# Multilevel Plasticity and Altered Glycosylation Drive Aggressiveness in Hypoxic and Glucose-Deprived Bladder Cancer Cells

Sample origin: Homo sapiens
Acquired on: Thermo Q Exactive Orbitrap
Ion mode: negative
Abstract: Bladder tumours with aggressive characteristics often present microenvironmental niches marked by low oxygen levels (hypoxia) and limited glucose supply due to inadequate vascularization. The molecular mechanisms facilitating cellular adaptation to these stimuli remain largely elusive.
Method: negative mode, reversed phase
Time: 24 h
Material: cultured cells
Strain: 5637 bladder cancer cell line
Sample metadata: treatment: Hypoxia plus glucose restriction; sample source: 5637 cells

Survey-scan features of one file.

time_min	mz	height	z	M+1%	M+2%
12.68	796.5519	4.5e4	-	-	-
12.68	127.0004	4.1e4	-	-	-
12.70	321.2115	4.7e5	1	16	-
12.70	493.6907	1.5e5	-	-	-
12.70	510.2935	1.2e5	-	-	-
12.70	446.2597	1.1e5	-	-	-
12.70	520.7140	7.7e4	-	-	-
12.70	143.8822	6.8e4	-	-	-
12.70	523.6926	6.0e4	-	-	-
12.72	247.8827	6.3e4	-	-	-
12.72	372.9895	5.1e4	-	-	-
12.74	268.0060	5.5e4	-	-	-
12.74	233.8491	5.3e4	-	-	-
12.74	210.8493	4.6e4	-	-	-
12.77	509.2901	3.7e5	-	-	-
12.77	89.9467	6.5e4	-	-	-
12.77	491.3429	6.3e4	-	-	-
12.79	503.7205	8.7e4	-	-	-
12.79	143.9471	7.9e4	-	-	-
12.79	508.7056	6.3e4	-	-	-
12.79	79.9383	6.2e4	-	-	-
12.79	249.8218	5.1e4	-	-	-
12.81	425.2594	1.9e5	1	28	-
12.81	113.9249	9.8e4	-	-	-
12.83	335.2967	1.0e5	-	-	-
12.83	216.8538	5.3e4	-	-	-
12.88	201.8766	5.5e5	-	-	-
12.88	176.8810	5.2e5	-	-	-
12.88	310.7933	2.2e5	-	-	-
12.88	722.5162	1.2e5	-	-	-
12.88	154.9419	5.6e4	-	-	-
12.88	344.9578	5.1e4	-	-	-
12.90	288.8112	5.7e5	-	-	-
12.90	258.8348	5.0e5	-	-	-
12.90	477.7044	3.7e5	1	17	-
12.90	139.9374	3.5e5	-	-	-
12.90	490.7123	2.7e5	-	-	-
12.90	504.7282	2.3e5	2	61	-
12.90	176.8727	2.3e5	-	-	-
12.90	97.9115	2.2e5	-	-	-
12.90	901.5352	2.2e5	1	55	39
12.90	208.8535	2.1e5	-	-	-
12.90	507.7062	2.0e5	2	46	-
12.90	278.8210	2.0e5	-	-	-
12.90	109.9411	1.7e5	-	-	-
12.90	224.8568	1.6e5	-	-	-
12.90	145.9050	1.5e5	-	-	-
12.90	290.8071	1.4e5	-	-	-
12.90	171.9000	1.4e5	-	-	-
12.90	463.2149	1.3e5	-	-	-
12.90	506.6981	1.2e5	-	-	-
12.90	138.9402	1.1e5	-	-	-
12.90	224.0601	1.1e5	-	-	-
12.90	143.9055	1.0e5	-	-	-
12.90	257.8383	1.0e5	-	-	-
12.90	179.8649	8.7e4	-	-	-
12.90	224.8779	7.9e4	-	-	-
12.90	459.3286	7.6e4	-	-	-
12.90	464.6965	7.5e4	-	-	-
12.90	224.8763	7.3e4	-	-	-
12.90	326.7672	7.0e4	-	-	-
12.90	111.9365	6.7e4	-	-	-
12.90	527.7200	6.7e4	-	-	-
12.90	493.2196	6.4e4	-	-	-
12.90	514.7124	6.2e4	-	-	-
12.90	107.9194	6.1e4	-	-	-
12.90	175.0258	5.2e4	-	-	-
12.90	111.0021	5.2e4	-	-	-
12.90	280.8169	5.0e4	-	-	-
12.90	390.2697	5.0e4	-	-	-
12.92	320.7833	1.7e5	-	-	-
12.92	865.5056	1.6e5	-	-	-
12.92	203.8726	1.1e5	-	-	-
12.92	358.7396	8.3e4	-	-	-
12.92	749.5317	6.8e4	-	-	-
12.92	745.5061	5.6e4	-	-	-
12.92	366.9857	5.1e4	-	-	-
12.92	145.0503	4.5e4	-	-	-
12.94	342.7653	4.9e5	-	-	-
12.94	264.6114	2.9e5	2	28	-
12.94	374.7376	1.7e5	-	-	-
12.94	281.5950	1.6e5	-	-	-
12.94	344.7611	1.4e5	-	-	-
12.94	352.7557	1.1e5	-	-	-
12.94	112.9264	8.7e4	-	-	-
12.94	95.9424	8.3e4	-	-	-
12.94	194.9058	7.3e4	-	-	-
12.94	312.7892	6.7e4	-	-	-
12.94	296.5835	6.5e4	-	-	-
12.94	322.7791	5.3e4	-	-	-
12.94	200.0326	5.0e4	-	-	-
12.96	127.9147	3.6e5	-	-	-
12.96	167.9426	1.9e5	-	-	-
12.96	224.0217	1.7e5	-	-	-
12.96	137.9319	1.3e5	-	-	-
12.96	128.9126	1.2e5	-	-	-
12.96	240.8258	1.1e5	-	-	-
12.96	127.9263	9.8e4	-	-	-
12.96	215.9102	9.2e4	-	-	-
12.96	406.7098	8.4e4	-	-	-
12.96	138.9432	7.8e4	-	-	-
12.96	376.7336	6.1e4	-	-	-
12.96	217.8494	5.9e4	-	-	-
12.96	723.5217	5.7e4	-	-	-
12.96	832.6078	5.7e4	-	-	-
12.96	208.9843	5.4e4	-	-	-
12.96	200.9547	5.0e4	-	-	-
12.96	188.9353	4.3e4	-	-	-
12.98	81.9520	5.4e5	-	-	-
12.98	137.9859	5.3e5	-	-	-
12.98	491.7205	5.0e5	2	50	-
12.98	111.9463	4.2e5	-	-	-
12.98	112.9541	4.0e5	-	-	-
12.98	225.8658	3.5e5	-	-	-
12.98	180.0333	3.5e5	-	-	-
12.98	146.9046	2.7e5	-	-	-
12.98	133.9440	2.6e5	-	-	-
12.98	80.9641	1.9e5	-	-	-
12.98	151.9475	1.9e5	-	-	-
12.98	194.8898	1.8e5	-	-	-
12.98	207.8456	1.4e5	-	-	-
12.98	94.9798	1.3e5	-	-	-
12.98	228.8579	1.2e5	-	-	-
12.98	230.8746	1.1e5	-	-	-
12.98	141.9370	1.0e5	-	-	-
12.98	505.7341	9.4e4	-	-	-
12.98	469.2854	9.4e4	-	-	-
12.98	128.9313	8.0e4	-	-	-
12.98	81.9605	7.9e4	-	-	-
12.98	80.9556	7.8e4	-	-	-
12.98	146.8962	7.6e4	-	-	-
12.98	156.0184	7.2e4	-	-	-
12.98	463.7163	6.7e4	-	-	-
12.98	136.9416	6.6e4	-	-	-
12.98	112.9901	6.1e4	-	-	-
12.98	175.8653	5.8e4	-	-	-
13.01	491.2140	1.3e5	-	-	-
13.01	147.8924	1.2e5	-	-	-
13.01	156.9910	6.7e4	-	-	-
13.01	188.0324	5.2e4	-	-	-
13.03	143.8909	1.9e5	-	-	-
13.03	503.7206	9.1e4	-	-	-
13.03	307.9948	8.9e4	-	-	-
13.03	199.0137	8.8e4	-	-	-
13.03	79.9385	8.5e4	-	-	-
13.03	390.7116	6.0e4	-	-	-
13.03	775.5502	4.8e4	-	-	-
13.05	473.2841	5.7e5	1	27	-
13.05	246.8487	3.6e5	-	-	-
13.05	478.2061	1.5e5	2	54	-
13.05	143.9089	1.2e5	-	-	-
13.05	881.5224	8.9e4	-	-	-
13.05	114.9254	8.1e4	-	-	-
13.07	866.5093	1.1e5	-	-	-
13.07	224.8861	9.8e4	-	-	-
13.07	502.7125	7.6e4	-	-	-
13.07	248.8445	6.7e4	-	-	-
13.07	149.9761	4.5e4	-	-	-
13.09	148.9059	4.7e5	-	-	-
13.09	492.7200	1.3e5	-	-	-
13.09	168.9889	5.3e4	-	-	-
13.09	182.9966	4.6e4	-	-	-
13.12	226.8701	1.2e5	-	-	-
13.12	131.0230	6.1e4	-	-	-
13.12	95.0070	4.8e4	-	-	-
13.16	597.4871	5.2e5	1	43	-
13.16	224.8478	9.2e4	-	-	-
13.16	142.0154	5.9e4	-	-	-
13.16	379.6787	4.7e4	-	-	-
13.18	570.4678	1.3e5	1	36	-
13.18	580.4965	1.3e5	-	-	-
13.18	79.9606	9.6e4	-	-	-
13.20	186.9143	5.4e4	-	-	-
13.20	154.9420	4.5e4	-	-	-
13.20	205.1598	4.4e4	-	-	-
13.23	118.0221	8.4e4	-	-	-
13.23	89.9467	4.2e4	-	-	-
13.25	475.7340	6.3e4	-	-	-
13.25	907.5383	5.1e4	-	-	-
13.25	230.9867	4.5e4	-	-	-
13.27	297.2809	1.2e5	-	-	-
13.27	365.2378	6.7e4	-	-	-
13.27	366.9856	5.1e4	-	-	-
13.27	214.8761	4.6e4	-	-	-
13.27	179.8834	4.5e4	-	-	-
13.29	273.0212	5.7e4	-	-	-
13.29	269.8121	4.5e4	-	-	-
13.31	166.9933	1.1e5	-	-	-
13.31	146.0037	7.4e4	-	-	-
13.34	146.9590	5.7e4	-	-	-
13.34	175.0257	4.3e4	-	-	-
13.36	509.3286	6.1e4	-	-	-
13.36	208.9843	5.6e4	-	-	-
13.36	188.0212	4.5e4	-	-	-
13.38	135.0305	4.5e5	-	-	-
13.38	128.9961	2.0e5	-	-	-
13.38	748.5710	5.6e4	-	-	-
13.38	124.0337	4.7e4	-	-	-
13.40	522.3241	4.8e5	1	41	-
13.40	505.3342	1.5e5	-	-	-
